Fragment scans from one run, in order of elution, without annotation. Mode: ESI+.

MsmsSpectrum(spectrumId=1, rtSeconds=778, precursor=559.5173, x=[559.5160, 184.9831, 135.0031], rel_int=[999, 56, 106])

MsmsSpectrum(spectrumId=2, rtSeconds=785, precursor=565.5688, x=[565.5692, 563.3346, 337.1090, 328.3369, 327.3367, 311.3152, 310.3114, 309.3254, 300.3006, 299.3055, 283.2771, 282.2798, 281.2951, 226.9520, 184.9778, 158.9656, 135.0005, 90.9765], rel_int=[144, 33, 31, 69, 289, 281, 999, 188, 36, 284, 156, 905, 190, 42, 40, 85, 65, 37])

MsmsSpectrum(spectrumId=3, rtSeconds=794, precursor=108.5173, x=[106.0142, 102.9510, 101.9472, 99.9474, 97.0094, 90.9486, 88.0033, 57.9370], rel_int=[534, 197, 494, 561, 999, 228, 346, 867])

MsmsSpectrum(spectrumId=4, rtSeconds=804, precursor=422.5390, x=[413.9673, 393.9465, 377.0096, 167.0246, 164.9837, 149.0128, 131.9982, 131.0010, 112.9890], rel_int=[164, 158, 181, 500, 208, 999, 175, 947, 349])

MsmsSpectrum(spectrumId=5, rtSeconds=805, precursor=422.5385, x=[393.9742, 349.9679, 262.9133, 252.9105, 167.0238, 149.0122, 134.9896, 131.0013], rel_int=[152, 135, 121, 119, 456, 999, 98, 474])

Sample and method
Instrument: maXis
Preparation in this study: Standard ethanol extraction; C18 reversed-phase UHPLC; Bruker maXis Impact Q-TOF, positive polarity data-dependent MS/MS.
Sample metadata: extract: ethanol; material: standard mix; run type: standard; method: C18 RP-UHPLC, positive polarity, Bruker maXis Impact
Title: GFOP - Food - Plate5 meat
